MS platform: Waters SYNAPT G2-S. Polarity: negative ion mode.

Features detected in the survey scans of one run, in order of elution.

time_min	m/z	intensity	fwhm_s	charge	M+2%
12.16	824.460	3.8e2	7	-	-
12.16	864.471	3.7e2	7	-	-
12.16	845.574	3.6e2	22	-	-
12.16	351.327	3.6e2	4	-	-
12.16	853.502	3.6e2	22	-	-
12.16	884.599	3.4e2	18	-	-
12.16	816.450	3.4e2	9	-	-
12.18	844.469	1.1e3	11	1	-
12.18	760.492	1.0e3	9	1	-
12.18	752.520	7.8e2	11	-	-
12.18	814.438	7.2e2	14	-	-
12.18	890.462	7.0e2	14	-	-
12.18	508.341	6.8e2	6	-	-
12.18	844.510	4.7e2	12	-	-
12.18	848.541	4.2e2	6	1	-
12.18	810.513	4.0e2	18	-	-
12.18	804.510	4.0e2	14	-	-
12.18	780.551	3.5e2	22	-	-
12.19	850.549	5.9e2	3	-	-
12.19	700.598	5.0e2	11	-	-
12.19	480.321	4.2e2	5	-	-
12.19	886.498	3.5e2	7	-	-
12.21	717.529	8.4e2	10	-	-
12.21	433.332	5.9e2	4	-	-
12.21	844.459	5.3e2	7	-	-
12.25	829.572	4.2e2	10	-	-
12.31	832.487	1.4e3	9	1	29
12.31	851.498	5.2e2	11	-	-
12.31	771.538	4.7e2	7	1	-
12.31	620.598	3.7e2	13	1	-
12.31	850.503	3.6e2	9	-	-
12.33	269.249	2.1e3	6	-	-
12.33	795.556	1.9e3	7	1	-
12.33	333.279	1.5e3	6	-	-
12.33	601.410	4.0e2	7	-	-
12.34	778.565	2.7e3	11	1	13
12.34	770.544	8.1e2	11	-	-
12.34	852.486	4.5e2	11	-	-
12.36	295.264	2.8e3	5	-	-
12.36	760.592	3.8e2	9	-	-
12.36	850.488	3.7e2	11	-	-
12.38	796.547	3.8e2	6	-	-
12.39	359.296	7.9e2	5	-	-
12.41	596.521	3.7e2	4	-	-
12.45	794.569	8.0e2	6	-	-
12.45	297.243	4.9e2	10	-	-
12.47	803.566	5.7e2	23	-	-
12.47	711.633	3.6e2	15	-	-
12.47	596.526	3.6e2	7	-	-
12.47	720.521	3.4e2	19	1	-
12.49	786.501	1.2e3	9	-	-
12.49	467.316	9.2e2	24	-	-
12.49	538.511	4.8e2	12	-	-
12.49	307.192	4.2e2	7	-	-
12.49	832.592	3.9e2	13	-	-
12.49	845.489	3.3e2	17	-	-
12.51	808.505	9.0e2	15	-	-
12.51	890.693	5.7e2	8	-	-
12.51	789.512	4.0e2	7	-	-
12.51	832.530	3.9e2	11	-	-
12.54	636.428	2.5e3	11	1	20
12.54	770.572	8.6e2	9	-	-
12.54	843.469	8.3e2	12	-	-
12.54	876.486	6.8e2	6	-	-
12.54	503.296	3.4e2	12	-	-
12.58	467.306	8.2e2	17	-	-
12.59	621.599	3.5e2	6	-	-
12.61	590.490	1.3e3	9	1	45
12.61	599.499	6.4e2	17	-	-
12.61	816.480	6.0e2	10	-	-
12.61	770.528	4.8e2	33	-	-
12.61	689.499	3.7e2	14	-	-
12.61	422.227	3.3e2	13	-	-
12.63	716.568	9.5e2	8	-	-
12.66	833.522	3.6e2	9	-	-
12.67	859.521	7.8e2	9	-	-
12.67	848.451	6.3e2	9	-	-
12.67	831.659	3.9e2	12	-	-
12.69	788.520	1.0e3	10	-	-
12.69	824.543	8.2e2	21	-	-
12.69	762.575	8.0e2	9	1	-
12.69	841.501	4.7e2	8	-	-
12.69	795.531	4.2e2	6	-	-
12.69	840.486	4.2e2	37	-	-
12.69	858.529	3.6e2	16	-	-
12.69	819.568	3.5e2	14	-	-
12.69	898.576	3.5e2	24	-	-
12.71	786.504	3.2e3	13	1	30
12.71	666.602	2.9e3	4	1	8
12.71	890.690	2.5e3	4	1	-
12.71	626.572	2.0e3	4	1	-
12.71	808.510	1.8e3	28	1	-
12.71	859.532	1.8e3	34	-	-
12.71	883.531	1.7e3	11	1	-
12.71	688.490	1.5e3	8	1	24
12.71	656.574	1.4e3	9	1	32
12.71	608.523	1.4e3	7	1	-
12.71	341.268	1.4e3	5	1	-
12.71	409.310	1.3e3	5	-	-
12.71	762.505	1.3e3	7	-	-
12.71	710.626	1.2e3	6	1	-
12.71	874.556	1.2e3	31	1	35
12.71	771.515	1.1e3	5	-	-
12.71	554.514	1.0e3	10	-	-
12.71	659.512	1.0e3	7	-	-
12.71	480.310	9.4e2	7	1	-
12.71	452.278	9.1e2	30	1	-
12.71	562.519	8.7e2	3	-	-
12.71	830.514	8.7e2	11	-	-
12.71	664.622	8.6e2	4	1	-
12.71	598.495	8.4e2	6	-	-
12.71	726.540	8.1e2	18	1	-
12.71	872.531	7.8e2	7	-	-
12.71	779.566	7.7e2	10	-	-
12.71	770.499	7.7e2	14	-	-
12.71	869.525	7.3e2	7	-	-
12.71	700.600	7.1e2	7	1	40
12.71	907.679	6.8e2	9	1	-
12.71	780.551	6.8e2	10	1	-
12.71	862.656	6.6e2	4	1	-
12.71	909.551	6.4e2	8	-	-
12.71	793.500	5.5e2	9	-	-
12.71	620.599	5.1e2	8	-	-
12.71	760.523	5.1e2	10	1	-
12.71	778.519	4.9e2	11	-	-
12.71	756.550	4.8e2	21	-	-
12.71	812.507	4.8e2	7	-	-
12.71	791.483	4.3e2	5	1	-
12.71	754.538	4.0e2	20	-	-
12.71	862.510	4.0e2	6	-	-
12.71	844.455	3.9e2	6	-	-
12.71	816.557	3.8e2	6	-	-
12.71	852.573	3.7e2	13	-	-
12.71	804.505	3.6e2	14	-	-
12.71	702.436	3.5e2	13	-	-
12.71	578.218	3.4e2	23	-	-
12.73	716.520	3.4e3	44	-	-
12.73	409.204	2.9e3	4	1	-
12.73	808.546	2.8e3	41	1	-
12.73	794.565	2.4e3	5	1	16
12.73	476.277	2.3e3	7	-	-
12.73	477.245	2.2e3	25	-	-
12.73	819.511	2.1e3	11	1	-
12.73	868.471	1.9e3	29	-	-
12.73	450.262	1.7e3	28	1	-
12.73	479.296	1.6e3	19	-	-
12.73	680.617	1.6e3	6	1	-
12.73	782.495	1.4e3	33	1	-
12.73	745.499	1.2e3	14	-	-
12.73	816.489	1.1e3	17	-	-
12.73	700.527	1.1e3	7	1	-
12.73	736.523	1.0e3	8	1	27
12.73	828.498	9.8e2	11	1	-
12.73	816.654	9.6e2	10	1	-
12.73	880.660	8.7e2	9	1	50
12.73	789.516	8.6e2	8	-	-
12.73	692.615	8.6e2	6	-	-
12.73	716.593	8.1e2	11	1	31
12.73	784.545	7.8e2	34	1	-
12.73	793.563	7.2e2	7	-	-
12.73	728.521	6.7e2	6	1	-
12.73	727.621	6.5e2	6	-	-
12.73	834.518	6.5e2	8	-	-
12.73	841.492	6.5e2	6	-	-
12.73	772.585	5.9e2	3	1	-
12.73	351.252	5.8e2	4	-	-
12.73	662.545	5.5e2	6	-	-
12.73	832.522	5.0e2	7	-	-
12.73	634.409	4.8e2	13	-	-
12.73	479.351	4.7e2	17	-	-
12.73	683.592	4.6e2	16	-	-
12.73	829.576	4.4e2	22	-	-
12.73	852.629	4.3e2	12	-	-
12.73	909.545	4.2e2	44	-	-
12.73	114.934	4.2e2	16	-	-
12.73	807.498	4.2e2	11	-	-
12.73	852.498	4.1e2	27	1	-
12.73	843.507	3.8e2	6	-	-
12.73	838.519	3.6e2	17	-	-
12.73	780.512	3.6e2	13	-	-
12.73	752.519	3.5e2	22	-	-
12.73	856.523	3.4e2	18	-	-
12.74	871.532	6.7e2	10	-	-
12.74	850.553	6.3e2	11	1	-
12.74	422.229	6.1e2	38	-	-
12.74	848.526	5.8e2	9	1	57
12.74	504.307	4.5e2	26	-	-
12.74	684.594	4.4e2	11	-	-
12.74	834.563	4.1e2	11	-	-
12.74	746.557	4.0e2	5	-	-
12.76	769.498	7.3e2	35	-	-
12.76	860.530	7.2e2	20	-	-
12.76	794.530	6.7e2	7	-	-
12.76	868.523	5.3e2	4	-	-
12.76	827.555	4.5e2	25	-	-
12.78	605.374	4.4e2	33	-	-
12.78	899.577	4.2e2	15	-	-
12.79	478.248	6.3e2	18	-	-
12.81	359.153	1.2e3	5	-	-
12.81	892.467	5.6e2	32	-	-
12.81	743.612	5.0e2	12	-	-
12.81	856.535	4.1e2	19	-	-
12.81	796.579	3.8e2	17	-	-
12.81	864.470	3.5e2	28	-	-
12.84	869.476	8.5e2	38	-	-
12.84	885.542	5.9e2	22	-	-
12.84	800.547	5.2e2	24	-	-
12.84	816.435	4.9e2	17	-	-
12.84	718.537	4.6e2	8	-	-
12.84	803.555	4.5e2	8	-	-
12.84	335.294	4.2e2	5	-	-
12.86	876.481	1.2e3	28	-	-
12.86	693.439	6.1e2	21	1	-
12.86	770.509	4.2e2	30	-	-
12.86	664.455	3.9e2	13	-	-
12.86	805.571	3.7e2	29	-	-
12.87	610.539	1.8e3	14	1	18
12.87	802.573	7.6e2	18	-	-
12.87	846.509	6.0e2	26	-	-
12.87	795.530	4.4e2	13	-	-
12.87	535.357	3.9e2	16	-	-
12.87	698.510	3.7e2	39	-	-
12.89	600.511	2.1e3	12	1	37
12.89	857.515	9.3e2	37	-	-
12.89	804.556	5.4e2	24	-	-
12.89	719.456	5.1e2	25	1	-
12.91	508.339	1.5e3	16	1	-
12.91	890.461	1.4e3	29	-	-
12.91	877.486	8.7e2	21	-	-
12.91	852.474	6.0e2	26	-	-
12.91	627.532	5.3e2	16	1	-
12.91	854.516	5.2e2	16	-	-
12.91	832.534	4.8e2	16	-	-
12.91	565.537	4.2e2	7	-	-
12.91	351.221	4.2e2	10	-	-
12.93	802.560	8.2e2	19	-	-
12.93	564.534	6.1e2	16	-	-
12.93	827.568	3.5e2	17	-	-
12.94	255.233	3.4e3	4	1	-
12.94	607.291	1.3e3	4	-	-
12.94	873.453	5.1e2	25	-	-
12.94	832.599	3.8e2	16	-	-
12.94	850.567	3.4e2	5	-	-
12.96	558.465	1.2e3	8	1	37
12.96	868.461	8.8e2	3	-	-
12.96	746.557	3.6e2	9	-	-
12.98	534.354	7.2e2	13	-	-
12.98	738.540	4.5e2	8	-	-
12.98	522.486	3.9e2	7	-	-
12.98	846.554	3.4e2	16	-	-
12.99	568.493	1.4e3	7	1	-
12.99	805.564	4.0e2	6	-	-
13.02	365.342	1.3e3	6	1	-
13.02	465.267	8.6e2	6	-	-
13.02	814.429	7.0e2	35	1	-
13.02	552.497	6.4e2	8	-	-
13.02	807.504	5.7e2	15	-	-
13.02	818.560	4.8e2	18	-	-
13.02	674.583	3.8e2	17	1	-
13.02	799.587	3.6e2	17	-	-
13.04	383.352	3.5e3	8	1	-
13.04	826.557	7.9e2	36	-	-
13.04	588.474	6.7e2	8	-	-
13.04	304.236	5.2e2	17	-	-
13.04	834.527	4.1e2	11	-	-
13.04	660.514	3.8e2	22	-	-
13.04	483.276	3.8e2	13	-	-
13.04	695.455	3.5e2	25	-	-
13.06	717.524	1.5e3	27	-	-
13.06	439.251	8.0e2	6	-	-
13.06	802.548	4.2e2	13	-	-
13.06	832.522	3.6e2	23	-	-
13.06	758.496	3.6e2	43	1	-
13.06	869.521	3.6e2	18	-	-
13.06	854.594	3.4e2	8	-	-
13.07	339.327	1.6e3	6	1	-
13.07	601.205	6.2e2	20	-	-
13.07	822.549	3.5e2	7	-	-
13.09	840.452	1.0e3	11	1	-
13.09	813.512	3.5e2	9	-	-
13.09	869.505	3.4e2	18	-	-
13.11	725.524	7.6e2	23	-	-
13.11	816.446	6.0e2	30	-	-
13.11	728.524	4.6e2	9	-	-
13.13	782.497	9.8e2	7	-	-
13.13	891.463	9.4e2	36	-	-
13.13	820.524	3.8e2	11	-	-
13.14	213.015	5.5e2	35	-	-
13.14	871.525	3.5e2	7	-	-
13.14	341.004	3.5e2	55	-	-
13.14	818.569	3.4e2	14	-	-
13.16	605.406	8.9e2	4	-	-
13.16	872.449	6.1e2	22	-	-
13.16	814.522	4.9e2	9	-	-
13.16	857.527	4.0e2	9	-	-
13.16	817.449	3.9e2	30	-	-
13.16	726.530	3.7e2	14	-	-
13.18	827.558	3.8e2	9	-	-
13.21	802.573	7.0e2	8	-	-
13.21	816.438	4.1e2	8	-	-
13.22	746.546	3.7e2	9	-	-
13.24	605.376	7.2e2	5	-	-
13.24	690.588	3.6e2	10	-	-
13.27	805.585	4.0e2	11	-	-
13.29	714.550	2.3e3	8	1	11
13.29	814.474	1.3e3	7	-	-
13.29	760.555	1.3e3	8	1	18
13.29	752.526	6.7e2	11	1	-
13.29	467.308	3.6e2	9	-	-
13.31	149.995	7.8e2	6	-	-
13.33	367.358	1.0e3	8	-	-
13.33	840.433	5.6e2	7	-	-
13.33	137.967	3.8e2	3	-	-
13.33	248.973	3.4e2	4	-	-
13.33	869.469	3.4e2	4	-	-
13.36	97.934	1.7e3	5	-	-
13.36	690.603	1.7e3	10	-	-
13.36	139.930	1.7e3	4	-	-
13.36	661.437	1.6e3	36	1	-
13.39	762.506	2.7e3	10	1	-
13.39	771.511	1.1e3	8	-	-
13.39	646.612	1.0e3	13	-	-
13.39	900.572	7.8e2	5	-	-
13.39	786.502	6.6e2	6	-	-
13.39	793.501	6.4e2	10	-	-
13.41	305.215	3.8e3	6	-	-
13.41	862.431	3.7e3	5	1	-
13.41	467.318	3.6e3	5	-	-
13.41	814.432	3.4e3	5	1	-
13.41	908.472	3.3e3	5	-	-
13.41	291.200	3.1e3	6	-	-
13.41	325.184	3.1e3	5	-	-
13.41	882.422	3.0e3	5	-	-
13.41	808.548	2.9e3	7	1	25
13.41	451.319	2.3e3	8	1	-
13.41	815.485	2.3e3	12	1	-
13.41	794.541	2.2e3	6	1	31
13.41	671.464	2.0e3	7	-	-
13.41	100.934	2.0e3	5	-	-
13.41	807.498	1.9e3	10	-	-
13.41	874.554	1.9e3	10	1	-
13.41	855.497	1.8e3	7	1	-
13.41	745.501	1.5e3	7	-	-
13.41	680.574	1.5e3	8	1	-
13.41	423.288	1.5e3	10	-	-
13.41	695.465	1.5e3	4	-	-
13.41	437.267	1.5e3	10	-	-
13.41	769.501	1.3e3	5	-	-
13.41	809.549	1.2e3	6	1	-
13.41	778.513	1.2e3	7	-	-
13.41	784.550	1.1e3	7	1	-
13.41	721.480	1.1e3	8	-	-
13.41	699.493	1.1e3	6	-	-
13.41	788.518	1.0e3	10	-	-
13.41	477.303	9.9e2	7	-	-
13.41	771.524	8.7e2	10	-	-
13.41	904.589	8.6e2	6	-	-
13.41	697.478	7.8e2	6	-	-
13.41	775.589	7.7e2	5	-	-
13.41	303.200	7.7e2	6	-	-
13.41	719.463	7.3e2	10	-	-
13.41	789.509	7.2e2	7	-	-
13.41	896.493	7.0e2	9	-	-
13.41	850.522	6.6e2	7	-	-
13.41	899.563	6.5e2	8	-	-
13.41	845.525	6.1e2	9	-	-
13.41	798.532	6.1e2	7	-	-
13.41	419.256	6.0e2	13	-	-
13.41	820.440	5.9e2	5	-	-
13.41	844.521	5.7e2	12	-	-
13.42	578.217	3.7e3	4	1	-
13.42	898.489	3.5e3	5	1	-
13.42	626.216	3.3e3	4	1	-
13.42	277.184	3.1e3	6	-	-
13.42	135.895	2.8e3	3	-	-
13.42	628.232	2.4e3	4	1	-
13.42	576.203	2.2e3	4	-	-
13.42	816.530	1.9e3	7	-	-
13.42	114.934	1.8e3	5	-	-
13.42	550.186	1.4e3	5	-	-
13.42	872.470	1.4e3	8	-	-
13.42	924.501	1.2e3	4	1	-
13.42	868.557	9.7e2	10	1	-
13.42	875.458	9.0e2	7	-	-
13.42	904.528	8.7e2	5	-	-
13.42	818.547	6.5e2	10	-	-
13.42	552.203	4.5e2	6	-	-
13.44	256.846	3.7e3	4	-	-
13.44	901.542	2.8e3	7	1	-
13.44	881.513	2.2e3	10	1	-
13.44	450.262	2.1e3	7	1	-
13.44	480.308	2.1e3	6	-	-
13.44	640.195	1.6e3	4	1	-
13.44	967.539	1.2e3	4	1	-
13.44	697.355	1.2e3	5	-	-
13.44	612.330	1.1e3	5	-	-
13.44	819.528	8.7e2	4	-	-
13.44	897.548	8.2e2	11	-	-
13.44	552.310	7.3e2	7	-	-
13.44	917.530	5.7e2	6	-	-
